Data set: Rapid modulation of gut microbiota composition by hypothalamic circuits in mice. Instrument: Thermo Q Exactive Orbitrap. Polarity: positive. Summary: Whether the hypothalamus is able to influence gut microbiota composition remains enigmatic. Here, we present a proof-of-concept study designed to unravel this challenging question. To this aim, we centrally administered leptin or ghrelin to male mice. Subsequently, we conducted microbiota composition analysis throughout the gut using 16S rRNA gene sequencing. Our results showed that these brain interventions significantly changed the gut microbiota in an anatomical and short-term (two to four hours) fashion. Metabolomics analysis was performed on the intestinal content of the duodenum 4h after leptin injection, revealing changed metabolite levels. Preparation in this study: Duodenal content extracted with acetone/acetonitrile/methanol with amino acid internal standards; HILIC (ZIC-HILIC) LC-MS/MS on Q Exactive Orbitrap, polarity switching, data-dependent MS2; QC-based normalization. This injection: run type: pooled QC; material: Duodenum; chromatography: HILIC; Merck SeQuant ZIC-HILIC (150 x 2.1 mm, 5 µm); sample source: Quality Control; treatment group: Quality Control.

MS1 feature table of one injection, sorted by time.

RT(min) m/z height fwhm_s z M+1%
13.09 258.110 3.7e5 13 - -
13.09 439.266 2.5e5 16 - -
13.09 235.092 1.3e5 16 - -
13.09 269.107 5.3e4 74 - -
13.09 415.193 5.2e4 19 - -
13.15 123.055 1.1e6 74 - -
13.15 67.042 4.1e5 16 - -
13.15 430.302 1.0e5 16 - -
13.15 319.124 7.7e4 16 - -
13.15 190.144 6.0e4 103 - -
13.15 227.926 5.1e4 19 - -
13.15 214.119 3.7e4 35 - -
13.15 199.001 2.9e4 16 - -
13.20 248.124 3.8e5 13 - -
13.20 204.098 2.6e5 13 - -
13.20 114.099 1.9e5 38 - -
13.20 387.271 7.6e4 13 - -
13.20 469.277 7.4e4 13 - -
13.20 186.087 4.6e4 16 - -
13.20 202.155 4.2e4 48 - -
13.20 126.022 3.3e4 16 - -
13.25 373.281 3.0e5 35 - -
13.25 401.287 1.7e5 13 - -
13.25 375.224 9.6e4 13 - -
13.25 368.229 8.3e4 26 - -
13.25 148.993 6.6e4 22 - -
13.25 224.113 6.2e4 29 - -
13.25 434.780 5.8e4 13 - -
13.25 80.948 5.0e4 16 - -
13.25 444.318 4.9e4 29 - -
13.25 109.072 4.1e4 58 - -
13.31 100.076 1.7e6 48 - -
13.31 601.334 8.4e4 16 - -
13.31 300.289 8.3e4 118 - -
13.31 157.061 8.2e4 32 - -
13.31 84.066 8.2e4 58 - -
13.31 484.324 8.0e4 16 - -
13.31 180.990 5.9e4 67 - -
13.31 186.981 5.3e4 35 - -
13.31 348.289 4.0e4 13 - -
13.41 258.121 1.3e6 16 - -
13.41 239.149 5.8e4 105 - -
13.47 184.073 1.6e6 16 - -
13.47 124.999 1.6e6 16 - -
13.47 259.108 1.5e6 16 - -
13.47 64.526 1.4e6 16 - -
13.47 104.107 1.2e6 19 1 5
13.47 794.298 7.0e5 9 - -
13.47 98.983 6.0e5 9 - -
13.47 166.062 2.3e5 9 - -
13.47 166.026 1.9e5 13 - -
13.47 443.588 1.3e5 13 - -
13.47 71.071 8.7e4 16 - -
13.47 140.011 6.7e4 19 - -
13.47 167.093 6.0e4 45 - -
13.47 107.060 5.4e4 83 - -
13.47 124.087 4.9e4 221 - -
13.47 222.135 4.7e4 83 - -
13.52 67.042 6.0e5 22 - -
13.52 83.058 5.9e5 54 - -
13.52 108.068 4.6e5 251 - -
13.52 308.090 4.2e5 16 - -
13.52 382.226 3.4e5 9 - -
13.52 71.072 3.0e5 13 - -
13.52 83.040 2.9e5 22 - -
13.52 117.066 2.2e5 22 - -
13.52 387.296 1.4e5 16 - -
13.52 159.113 1.0e5 25 - -
13.52 118.090 9.7e4 26 - -
13.52 195.088 9.1e4 141 - -
13.52 358.035 7.2e4 16 - -
13.52 184.108 6.2e4 77 - -
13.52 200.139 5.3e4 29 - -
13.52 97.063 4.3e4 70 - -
13.57 104.071 1.7e6 16 - -
13.57 62.060 1.6e6 71 1 5
13.57 72.081 8.7e5 32 1 6
13.57 86.096 6.8e5 26 - -
13.57 371.169 6.7e5 19 - -
13.57 114.063 6.2e5 35 - -
13.57 266.160 5.7e5 13 - -
13.57 131.081 4.3e5 19 - -
13.57 86.071 3.9e5 202 - -
13.57 60.081 3.4e5 77 - -
13.57 83.056 2.4e5 19 - -
13.57 221.018 2.1e5 16 - -
13.57 330.279 1.2e5 22 - -
13.57 173.128 1.0e5 38 - -
13.57 102.066 8.6e4 134 - -
13.57 92.037 7.2e4 179 - -
13.57 80.037 6.6e4 192 - -
13.57 187.144 6.4e4 45 - -
13.57 100.050 6.3e4 71 - -
13.57 138.066 5.9e4 131 - -
13.57 100.039 5.2e4 157 - -
13.63 138.103 3.7e5 16 - -
13.63 163.071 3.2e5 13 - -
13.63 368.229 1.7e5 13 - -
13.68 132.077 1.7e6 61 - -
13.68 269.161 1.2e6 13 - -
13.68 387.271 4.3e5 13 - -
13.68 630.070 1.1e5 13 - -
13.68 228.171 3.5e4 26 - -
13.73 104.071 1.0e6 29 - -
13.73 456.318 1.8e5 19 1 18
13.73 138.058 1.5e5 23 - -
13.73 542.068 1.1e5 16 - -
13.73 182.092 6.4e4 23 - -
13.79 261.119 3.8e5 13 - -
13.79 283.101 2.1e5 10 - -
13.79 372.224 1.9e5 16 - -
13.79 204.087 1.9e5 45 - -
13.79 114.098 1.8e5 16 - -
13.79 324.059 1.3e5 16 - -
13.79 430.302 7.2e4 26 - -
13.79 81.064 5.4e4 299 - -
13.79 149.071 4.3e4 45 - -
13.79 212.103 4.2e4 19 - -
13.79 233.106 4.1e4 23 - -
13.79 406.295 3.7e4 48 - -
13.79 195.113 3.3e4 26 - -
13.79 212.139 3.0e4 13 - -
13.84 67.042 4.4e5 61 - -
13.84 437.250 3.6e5 16 1 22
13.84 374.182 1.5e5 16 - -
13.84 133.080 7.6e4 71 - -
13.84 138.055 5.1e4 35 - -
13.84 234.956 4.8e4 32 - -
13.84 77.036 3.8e4 35 - -
13.84 142.097 3.7e4 48 - -
13.84 271.074 3.4e4 19 - -
13.84 156.066 2.8e4 29 - -
13.89 114.062 6.1e5 90 - -
13.89 81.042 1.2e5 29 - -
13.89 348.070 9.7e4 61 - -
13.89 152.022 5.7e4 32 - -
13.89 348.289 3.7e4 52 - -
13.89 759.570 3.3e4 39 - -
13.89 355.340 3.1e4 29 - -
13.95 74.060 1.4e6 45 - -
13.95 227.125 1.2e6 61 1 8
13.95 193.082 9.9e5 13 - -
13.95 234.108 6.0e5 13 - -
13.95 560.318 8.5e4 23 - -
13.95 294.129 8.2e4 22 - -
13.95 345.249 7.9e4 23 - -
13.95 378.162 6.2e4 26 - -
13.95 170.081 5.1e4 74 - -
13.95 373.314 4.7e4 55 - -
13.95 183.975 3.9e4 39 - -
13.95 506.492 3.6e4 42 - -
13.95 134.118 3.0e4 19 - -
14.00 303.145 3.8e5 13 - -
14.00 245.186 3.1e5 13 - -
14.00 387.271 2.0e5 16 - -
14.00 148.993 1.3e5 48 - -
14.00 173.078 1.3e5 80 - -
14.00 114.074 8.5e4 42 - -
14.00 80.948 6.7e4 45 - -
14.00 131.129 5.0e4 87 - -
14.00 230.186 4.9e4 380 - -
14.00 227.926 4.8e4 48 - -
14.00 83.068 4.8e4 71 - -
14.00 115.050 4.7e4 203 - -
14.00 307.282 4.2e4 51 - -
14.00 186.124 4.1e4 35 - -
14.00 411.235 4.1e4 16 - -
14.00 132.003 3.7e4 38 - -
14.00 441.340 3.2e4 29 - -
14.00 164.008 2.9e4 29 - -
14.06 72.081 6.6e5 29 - -
14.06 136.048 5.6e5 58 - -
14.06 359.265 4.5e5 16 1 22
14.06 114.072 4.2e5 109 - -
14.06 425.250 2.0e5 22 - -
14.06 114.073 1.6e5 35 - -
14.06 142.026 1.4e5 58 - -
14.06 142.948 1.4e5 55 - -
14.06 115.072 8.0e4 157 - -
14.06 470.308 5.3e4 13 - -
14.06 200.139 3.4e4 29 - -
14.06 146.096 3.3e4 19 - -
14.06 369.263 3.0e4 26 - -
14.11 460.313 2.4e5 16 - -
14.11 334.663 1.9e5 13 - -
14.11 90.977 1.2e5 55 - -
14.11 391.237 9.3e4 19 - -
14.11 114.078 6.0e4 96 - -
14.11 166.123 4.9e4 61 - -
14.11 390.300 3.9e4 52 - -
14.11 476.306 3.5e4 55 - -
14.11 114.128 2.8e4 42 - -
14.16 220.093 1.8e5 16 - -
14.22 104.071 1.3e6 19 - -
14.22 456.293 1.3e5 16 - -
14.22 614.387 1.1e5 13 - -
14.22 231.170 8.4e4 45 - -
14.22 362.759 7.8e4 16 - -
14.22 441.246 6.7e4 16 - -
14.22 238.099 4.3e4 48 - -
14.22 137.107 3.3e4 74 - -
14.27 136.062 1.0e6 278 - -
14.27 301.187 2.4e5 16 - -
14.27 123.941 7.9e4 39 - -
14.27 486.303 5.6e4 16 - -
14.27 326.305 4.9e4 29 - -
14.27 172.956 4.1e4 29 - -
14.27 214.119 4.1e4 55 - -
14.27 212.139 3.7e4 26 - -
14.27 138.103 3.6e4 19 - -
14.27 376.341 3.2e4 39 - -
14.32 141.113 8.2e5 97 - -
14.32 114.070 5.2e5 195 - -
14.32 342.156 3.6e5 16 - -
14.32 107.967 3.3e5 48 - -
14.32 370.208 1.4e5 16 - -
14.32 684.255 1.3e5 13 - -
14.32 181.988 1.1e5 100 - -
14.32 331.234 8.4e4 26 - -
14.32 158.964 7.9e4 55 - -
14.32 209.946 7.7e4 52 - -
14.32 199.975 7.1e4 45 - -
14.32 192.944 5.0e4 39 - -
14.32 132.107 5.0e4 32 - -
14.32 175.954 4.9e4 32 - -
14.32 199.001 3.9e4 55 - -
14.32 172.152 3.1e4 26 - -
14.38 340.198 4.0e5 16 - -
14.38 373.255 2.3e5 13 - -
14.38 536.254 1.1e5 16 - -
14.38 274.212 7.2e4 22 - -
14.38 213.983 4.6e4 48 - -
14.38 196.108 3.1e4 26 - -
14.43 269.161 5.7e5 16 - -
14.43 354.213 1.5e5 13 - -
14.48 287.117 1.0e6 13 - -
14.48 109.072 3.9e4 64 - -
14.54 291.033 1.1e5 29 - -
14.54 385.255 8.6e4 45 - -
14.54 326.182 8.3e4 22 - -
14.54 154.097 6.8e4 45 - -
14.54 132.107 6.6e4 26 - -
14.54 146.165 6.1e4 84 - -
14.54 122.069 3.8e4 42 - -
14.59 384.772 3.1e5 16 2 52
14.59 297.588 1.2e5 22 - -
14.59 114.075 5.8e4 68 - -
14.59 179.118 4.3e4 106 - -
14.59 158.092 3.8e4 87 - -
14.64 125.000 4.9e5 16 - -
14.64 98.984 1.8e5 16 - -
14.64 89.071 1.8e5 575 - -
14.64 215.139 1.4e5 32 - -
14.64 180.087 1.0e5 19 - -
14.64 91.783 9.6e4 13 - -
14.64 121.084 8.9e4 61 - -
14.64 405.093 6.9e4 16 - -
14.64 283.998 6.4e4 22 - -
14.64 136.043 6.4e4 84 - -
14.64 123.092 6.0e4 187 - -
14.64 147.084 5.8e4 32 - -
14.64 192.077 5.7e4 61 - -
14.64 87.055 5.0e4 126 - -
14.64 166.072 5.0e4 415 - -
14.64 113.107 4.9e4 32 - -
14.64 150.091 4.7e4 64 - -
14.64 140.011 4.7e4 13 - -
14.64 195.113 4.3e4 39 - -
14.64 252.144 3.9e4 58 - -
14.64 189.102 3.9e4 84 - -
14.64 95.024 3.8e4 29 - -
14.64 169.133 3.4e4 51 - -
14.70 184.082 1.1e6 19 - -
14.70 389.121 1.0e6 22 1 11
14.70 297.132 9.0e5 19 1 9
14.70 184.080 8.3e5 16 - -
14.70 222.029 6.5e5 19 - -
14.70 185.071 5.8e5 19 - -
14.70 184.063 4.4e5 19 - -
14.70 184.140 3.0e5 19 - -
14.70 572.188 2.4e5 19 - -
14.70 131.081 2.0e5 32 - -
14.70 367.163 2.0e5 13 - -
14.70 278.160 1.9e5 13 - -
14.70 166.026 1.7e5 13 - -
14.70 469.663 1.6e5 13 - -
14.70 474.266 1.5e5 13 - -
14.70 394.099 1.5e5 13 - -
14.70 302.566 1.1e5 19 - -
14.70 427.106 6.4e4 22 - -
14.70 770.846 6.2e4 13 - -
14.70 286.597 5.9e4 16 - -
14.70 378.130 5.6e4 13 - -
14.70 325.024 4.8e4 19 - -
14.70 172.097 3.9e4 58 - -
14.70 159.124 3.7e4 68 - -
14.70 639.574 3.0e4 29 - -
14.75 428.286 3.2e5 16 - -
14.75 184.008 2.2e5 16 - -
14.75 214.647 2.2e5 22 - -
14.75 83.081 1.9e5 45 - -
14.75 383.203 5.7e4 22 - -
14.75 259.113 4.8e4 35 - -
14.80 269.161 4.7e5 13 - -
14.86 198.124 1.4e6 13 - -
14.86 83.070 3.5e4 16 - -
14.91 322.187 1.3e6 13 1 15
14.91 88.076 9.9e5 428 - -
14.91 331.234 4.1e5 13 - -
14.91 356.192 2.4e5 13 - -
14.91 359.240 1.4e5 39 - -
14.91 128.107 1.3e5 466 - -
14.91 123.100 6.9e4 64 - -
14.91 68.050 5.2e4 19 - -
14.91 172.152 4.5e4 55 - -
14.91 83.050 4.4e4 64 - -
14.91 107.060 4.1e4 29 - -
14.91 227.655 3.9e4 13 - -
14.91 114.048 3.8e4 19 - -
14.91 160.108 3.5e4 39 - -
14.91 115.123 3.0e4 16 - -
14.97 76.039 1.1e6 13 - -
14.97 374.239 3.4e5 13 - -
14.97 395.228 1.8e5 13 - -
14.97 365.218 1.8e5 13 - -
14.97 634.322 1.4e5 13 - -
14.97 457.240 9.5e4 13 - -
14.97 166.080 5.9e4 29 - -
14.97 225.123 5.5e4 64 - -
15.07 262.050 7.4e5 16 - -
15.07 133.028 5.4e5 13 - -
15.07 248.021 3.9e5 13 - -
15.07 194.048 8.5e4 23 - -
15.07 299.067 5.8e4 13 - -
15.13 144.982 1.4e6 154 - -
15.13 130.159 8.5e5 937 - -
15.13 384.772 5.1e5 16 2 51
15.13 520.509 4.4e5 235 - -
15.13 304.022 3.9e5 29 - -
15.13 148.097 3.2e5 39 - -
15.13 203.139 3.0e5 39 - -
15.13 160.097 2.9e5 64 - -
15.13 169.061 2.9e5 68 - -
15.13 252.977 2.8e5 16 - -
15.13 189.123 2.8e5 39 - -
15.13 157.061 2.5e5 36 - -
15.13 137.983 1.8e5 19 - -
15.13 175.107 1.8e5 13 - -
15.13 146.118 1.7e5 164 - -
15.13 173.092 1.6e5 103 - -
15.13 257.932 1.4e5 13 - -
15.13 181.072 1.3e5 13 - -
15.13 180.102 1.3e5 65 - -
15.13 139.050 1.2e5 212 - -
15.13 132.107 1.1e5 32 - -
15.13 213.123 1.0e5 29 - -
15.13 196.097 1.0e5 68 - -
15.13 142.061 9.5e4 42 - -
15.13 186.136 9.5e4 13 - -
15.13 217.155 9.4e4 42 - -
15.13 352.296 9.1e4 183 - -
15.13 152.058 9.0e4 42 - -
15.13 192.077 8.7e4 16 - -
15.13 190.107 8.1e4 32 - -
15.13 199.108 7.6e4 74 - -
15.13 322.212 7.5e4 13 - -
15.13 300.201 7.2e4 279 - -
15.13 170.081 7.0e4 64 - -
15.13 234.947 6.3e4 35 - -
15.13 219.134 5.9e4 23 - -
15.13 373.314 5.3e4 26 - -
15.13 84.066 5.3e4 13 - -
15.13 267.171 4.9e4 90 - -
15.13 212.103 4.8e4 290 - -
15.13 174.112 4.6e4 42 - -
15.13 202.180 4.6e4 23 - -
15.13 146.096 4.4e4 23 - -
15.13 196.108 4.3e4 23 - -
15.13 308.294 3.7e4 19 - -
15.13 156.065 3.6e4 48 - -
15.13 235.119 3.2e4 29 - -
15.18 294.181 5.5e5 13 - -
15.18 197.103 2.9e5 13 - -
15.18 142.939 2.7e5 39 - -
15.18 83.040 1.9e5 61 - -
15.18 227.114 1.8e5 19 - -
15.18 127.032 1.3e5 126 - -
15.18 183.965 1.2e5 42 - -
15.18 123.099 8.1e4 16 - -
15.18 173.128 8.1e4 19 - -
15.18 140.070 7.8e4 97 - -
15.18 121.083 6.9e4 23 - -
15.18 357.249 6.3e4 29 - -
15.18 389.235 5.4e4 29 - -
15.18 228.134 5.0e4 177 - -
15.18 105.110 4.8e4 77 - -
15.18 271.074 4.5e4 42 - -
15.18 164.107 4.1e4 65 - -
15.18 200.139 3.8e4 32 - -
15.18 150.128 3.5e4 32 - -
